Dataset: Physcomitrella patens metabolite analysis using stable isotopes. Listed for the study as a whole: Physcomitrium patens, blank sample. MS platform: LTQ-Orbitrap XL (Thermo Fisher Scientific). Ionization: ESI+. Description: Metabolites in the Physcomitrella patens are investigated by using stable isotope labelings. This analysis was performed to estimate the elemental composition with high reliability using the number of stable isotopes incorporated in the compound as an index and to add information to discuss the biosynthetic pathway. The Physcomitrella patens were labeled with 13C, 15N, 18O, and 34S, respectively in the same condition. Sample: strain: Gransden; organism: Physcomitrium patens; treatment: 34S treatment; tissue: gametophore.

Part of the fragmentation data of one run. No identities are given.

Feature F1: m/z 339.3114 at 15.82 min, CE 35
210.249:43
211.233:49
253.282:21
280.346:260
281.241:1000

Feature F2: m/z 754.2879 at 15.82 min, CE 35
276.101:269
294.092:42
479.007:1000

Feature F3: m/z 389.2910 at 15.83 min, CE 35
260.238:21
302.305:34
330.260:1000

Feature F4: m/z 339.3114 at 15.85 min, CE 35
252.235:28
280.266:1000
281.299:160

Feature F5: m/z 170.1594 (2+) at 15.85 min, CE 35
57.994:164
59.061:232
60.129:24
140.616:18
238.188:1000
239.248:125
252.381:78
253.335:12
268.140:12
280.305:46
282.431:13

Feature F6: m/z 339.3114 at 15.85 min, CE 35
210.224:31
211.235:42
280.304:318
281.262:1000

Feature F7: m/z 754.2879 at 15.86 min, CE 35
276.191:282
294.088:54
479.099:1000

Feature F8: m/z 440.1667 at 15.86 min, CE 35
165.170:31
182.110:206
248.210:14
294.342:13
311.158:1000
377.190:12
422.306:23

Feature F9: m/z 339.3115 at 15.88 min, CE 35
210.189:69
252.299:29
280.248:1000
281.293:143

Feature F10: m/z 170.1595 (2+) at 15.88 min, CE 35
58.096:179
59.022:253
60.088:42
72.150:18
140.617:10
182.316:10
238.219:1000
239.304:145
252.262:110
253.345:20
268.367:19
280.352:53
281.395:13
282.430:11

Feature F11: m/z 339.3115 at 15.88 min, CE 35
210.204:49
211.248:54
280.335:300
281.269:1000

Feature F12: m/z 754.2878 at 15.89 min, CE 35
276.124:252
294.032:65
479.067:1000

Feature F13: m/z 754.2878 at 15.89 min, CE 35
276.117:365
277.089:149
294.148:43
295.017:19
479.031:869
480.188:1000
584.512:17
680.780:13
731.914:10

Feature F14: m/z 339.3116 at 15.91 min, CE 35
210.196:117
211.269:15
252.272:30
280.294:1000
281.273:140

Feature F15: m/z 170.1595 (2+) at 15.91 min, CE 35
58.058:214
59.102:269
60.059:46
86.125:11
140.729:40
182.257:13
210.212:12
238.252:1000
239.214:144
252.251:229
253.324:42
266.352:15
268.416:13
280.295:79
281.330:27
282.306:18

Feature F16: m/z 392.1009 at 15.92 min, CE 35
126.053:49
144.056:1000
149.057:16
187.156:12
306.085:560
348.102:192
374.221:106

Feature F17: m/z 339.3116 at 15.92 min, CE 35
210.209:65
211.205:94
252.283:11
281.304:1000

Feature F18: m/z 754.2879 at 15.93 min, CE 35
276.109:286
294.024:48
479.060:1000

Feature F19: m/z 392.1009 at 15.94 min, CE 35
126.096:49
144.065:1000
145.139:76
149.139:19
306.151:530
307.203:78
348.124:148
349.274:20
374.156:91
375.140:19

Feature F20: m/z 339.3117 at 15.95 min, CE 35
210.225:156
252.319:37
280.264:1000

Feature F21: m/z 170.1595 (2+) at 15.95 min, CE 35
58.052:227
59.059:312
60.091:77
129.050:11
140.597:51
182.167:16
210.279:13
238.196:1000
239.282:125
252.239:347
253.290:37
266.328:23
268.233:14
280.227:116
281.338:25
282.486:16

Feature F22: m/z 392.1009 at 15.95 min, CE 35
126.077:45
127.152:11
144.056:1000
145.170:140
306.140:491
307.226:131
348.208:156
349.158:43
374.160:90
375.119:30

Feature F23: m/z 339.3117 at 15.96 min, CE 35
210.223:99
211.216:130
252.316:20
253.315:38
281.326:1000

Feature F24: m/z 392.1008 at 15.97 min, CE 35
126.108:43
144.083:1000
145.134:74
149.151:12
306.121:486
307.224:67
348.171:140
349.228:25
374.079:105
375.199:18

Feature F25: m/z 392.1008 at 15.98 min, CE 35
126.099:37
144.129:1000
145.122:46
306.145:443
307.192:42
348.153:144
349.154:15
374.087:79
375.163:10

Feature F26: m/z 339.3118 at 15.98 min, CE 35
210.238:182
252.345:43
280.255:1000

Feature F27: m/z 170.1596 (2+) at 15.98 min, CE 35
58.051:217
59.076:333
60.092:76
72.024:12
112.694:12
128.930:18
140.693:55
182.168:21
210.280:19
225.126:13
238.254:1000
239.326:147
252.233:408
253.344:74
266.289:27
280.262:167
281.221:35
282.338:20

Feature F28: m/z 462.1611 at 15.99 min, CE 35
147.076:1000
265.019:77
281.945:140
282.820:619
426.394:13
427.186:11
444.053:10

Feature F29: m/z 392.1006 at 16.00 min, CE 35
126.099:42
144.066:1000
145.118:76
306.161:493
307.124:66
348.195:151
349.213:20
374.054:96
375.171:17

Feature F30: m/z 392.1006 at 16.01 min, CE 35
126.055:33
127.086:11
144.090:1000
145.168:128
306.112:346
307.198:129
348.144:99
349.254:54
374.132:61
375.174:34

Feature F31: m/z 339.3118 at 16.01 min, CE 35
182.248:11
210.243:217
252.365:45
280.288:1000

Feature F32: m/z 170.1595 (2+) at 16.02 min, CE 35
58.105:303
59.027:356
60.024:132
72.091:14
111.943:11
112.761:18
129.003:17
140.668:56
152.077:10
182.188:29
210.361:24
238.244:1000
239.271:163
252.245:580
253.247:93
266.273:50
268.282:24
280.311:222
281.263:38
282.239:22

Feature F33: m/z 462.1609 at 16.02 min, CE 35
147.068:1000
265.225:48
282.010:192
282.763:598
426.184:11
426.847:11
444.191:19

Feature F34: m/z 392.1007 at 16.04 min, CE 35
126.145:38
144.075:1000
145.103:62
149.038:23
278.989:12
306.160:499
307.198:56
348.162:168
349.294:21
374.119:103
375.234:16

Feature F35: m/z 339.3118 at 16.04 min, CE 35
210.214:250
252.392:46
280.204:1000

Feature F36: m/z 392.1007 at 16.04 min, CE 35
126.122:30
144.183:1000
145.094:66
306.149:330
307.135:72
348.150:114
349.170:27
374.140:64
375.131:18

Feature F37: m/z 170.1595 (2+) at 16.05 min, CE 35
58.067:281
59.052:408
60.070:130
72.191:18
109.971:13
112.013:21
112.615:15
129.012:34
140.706:74
142.144:15
152.275:12
182.165:39
210.281:40
238.278:1000
239.262:135
252.287:790
253.379:84
266.315:54
268.362:13
280.300:270
281.268:55
282.321:36

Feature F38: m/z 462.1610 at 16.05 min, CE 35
147.054:1000
265.087:68
281.945:85
282.715:686
425.975:14
444.170:35

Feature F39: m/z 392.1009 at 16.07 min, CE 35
126.147:44
144.087:1000
145.148:67
149.079:91
167.025:17
187.218:12
260.263:16
278.976:31
306.140:521
307.169:76
348.138:151
349.246:15
374.090:99
375.134:14

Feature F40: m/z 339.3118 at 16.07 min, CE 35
182.315:11
210.258:270
252.289:55
280.256:1000

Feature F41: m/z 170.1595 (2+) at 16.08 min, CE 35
58.026:291
59.070:395
60.127:150
72.181:19
86.207:13
110.172:12
112.244:23
129.005:24
140.617:105
141.433:13
152.240:16
182.182:32
210.253:31
238.237:1000
239.327:105
252.205:806
253.229:109
266.318:66
268.372:22
280.264:269
281.223:73
282.352:35

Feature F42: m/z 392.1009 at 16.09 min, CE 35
113.107:13
126.014:41
127.123:16
144.122:1000
145.070:279
149.010:12
306.144:394
307.203:334
348.058:102
349.132:121
352.091:11
374.197:73
375.207:79

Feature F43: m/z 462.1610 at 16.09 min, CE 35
147.132:1000
265.032:40
282.111:114
282.763:563
309.086:19
332.214:11
370.357:13
423.708:10
444.182:64
453.346:22
455.360:14

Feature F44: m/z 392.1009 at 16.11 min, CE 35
126.094:50
127.136:13
144.114:1000
145.152:71
149.060:182
150.110:11
167.076:37
259.841:14
279.012:71
306.131:502
307.212:59
331.307:22
348.129:142
349.193:22
374.169:80
375.276:20

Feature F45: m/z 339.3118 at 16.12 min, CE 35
182.235:13
210.219:298
252.269:51
280.225:1000

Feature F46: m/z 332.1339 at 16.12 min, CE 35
107.120:38
127.101:24
145.172:62
153.152:87
163.000:88
170.006:187
173.113:28
180.119:806
193.134:48
201.107:26
215.131:25
219.039:1000
231.252:25
233.081:28
243.149:39
261.040:507
278.991:666
297.192:29
314.260:59
314.971:162

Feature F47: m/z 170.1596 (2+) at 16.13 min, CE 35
58.029:323
59.050:499
60.084:167
72.179:22
111.998:22
112.861:15
129.006:65
140.691:162
141.980:18
152.081:20
182.229:35
184.250:16
210.233:51
225.219:22
238.210:1000
239.308:101
252.248:994
253.319:135
266.357:50
280.235:335
281.270:62
282.295:25

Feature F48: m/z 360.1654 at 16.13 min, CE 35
213.174:166
230.186:68
231.208:53
260.236:111
272.114:63
288.091:55
297.214:66
298.692:79
300.222:1000
301.285:659
313.924:62
318.902:126
324.104:108
324.879:217
328.390:50
329.019:50
329.914:69
340.100:118
341.969:244
342.919:181
350.939:61
354.146:70

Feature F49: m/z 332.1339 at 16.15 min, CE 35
107.045:37
127.133:27
145.141:73
153.108:83
163.084:67
169.989:172
173.131:39
180.112:713
181.090:31
193.155:45
200.973:46
219.039:1000
220.144:107
233.233:30
243.105:45
261.043:505
262.126:53
279.020:585
279.988:66
297.094:31
314.357:98
315.097:138

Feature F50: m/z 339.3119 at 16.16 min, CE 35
182.223:12
210.257:312
280.266:1000
321.008:12

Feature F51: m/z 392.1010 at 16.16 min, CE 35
126.014:56
127.091:11
144.059:1000
149.025:109
150.042:15
167.008:21
260.002:10
263.248:12
279.021:44
306.164:509
348.193:172
374.097:128

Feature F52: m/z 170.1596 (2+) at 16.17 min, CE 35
58.072:301
59.074:400
60.131:148
72.129:14
92.163:18
112.390:57
128.981:86
140.645:150
142.017:21
152.146:21
153.084:15
182.292:41
210.231:45
238.248:765
239.308:86
252.220:1000
253.379:129
266.226:59
268.302:18
280.284:320
281.305:62
282.389:38

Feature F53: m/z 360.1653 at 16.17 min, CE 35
185.062:51
260.261:110
272.297:71
273.328:105
287.842:57
298.233:43
300.354:1000
315.373:59
317.177:73
318.902:154
323.895:66
324.936:115
329.769:73
331.760:63
336.215:52
340.352:102
342.150:816
343.074:101
343.991:145
344.915:76
346.989:48
352.435:48

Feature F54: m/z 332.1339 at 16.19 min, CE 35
107.137:44
127.034:36
145.087:66
153.075:85
163.031:88
170.058:197
173.172:34
180.075:870
181.184:37
193.161:42
200.812:60
215.010:37
219.021:1000
220.073:95
231.082:31
243.003:55
260.983:485
262.139:79
278.992:667
280.020:100
313.150:80
314.784:209

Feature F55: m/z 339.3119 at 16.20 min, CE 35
182.342:12
210.190:315
252.369:53
280.269:1000
320.995:12

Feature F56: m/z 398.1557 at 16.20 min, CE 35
324.223:14
336.239:392
354.200:1000
380.201:43

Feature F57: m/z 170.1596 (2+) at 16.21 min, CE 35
58.114:333
59.086:383
60.121:165
72.158:26
111.948:55
112.734:24
128.957:146
140.732:104
141.986:38
152.200:27
182.212:36
210.321:41
225.181:17
238.278:782
239.372:83
252.276:1000
253.339:120
266.322:69
268.358:29
280.316:329
281.296:54
282.316:39

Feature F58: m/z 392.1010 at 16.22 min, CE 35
126.029:43
127.139:17
144.058:1000
149.137:236
150.132:22
167.061:45
187.118:12
249.054:11
259.162:10
260.728:40
261.944:13
263.123:55
279.001:101
280.036:33
306.138:543
348.133:225
373.329:18
374.132:89

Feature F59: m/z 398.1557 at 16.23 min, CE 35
294.155:12
324.318:20
336.235:409
337.186:75
354.266:1000
355.207:185
380.210:43

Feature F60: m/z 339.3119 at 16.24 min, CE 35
210.216:327
252.288:57
280.311:1000

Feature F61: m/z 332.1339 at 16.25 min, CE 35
107.060:49
127.146:18
145.133:63
153.047:86
163.087:67
170.131:215
173.050:36
180.137:739
193.095:65
213.117:21
215.211:35
219.091:1000
231.075:43
233.172:22
261.025:583
279.028:585
287.218:14
290.863:47
303.876:12
314.207:201
314.899:102
317.937:19

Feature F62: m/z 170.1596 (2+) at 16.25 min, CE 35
58.028:252
59.038:405
60.080:146
92.054:19
112.147:53
129.022:114
140.638:106
141.328:15
142.083:51
149.683:20
152.224:20
182.136:30
184.334:19
210.322:33
238.307:655
239.328:62
252.264:1000
253.410:110
266.287:63
280.281:323
281.330:51
282.268:32

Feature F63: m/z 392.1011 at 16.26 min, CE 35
126.127:52
144.103:1000
149.050:339
150.189:59
167.090:82
261.718:28
263.145:35
278.869:106
279.981:49
306.193:542
332.174:14
348.217:174
374.198:109
375.155:13
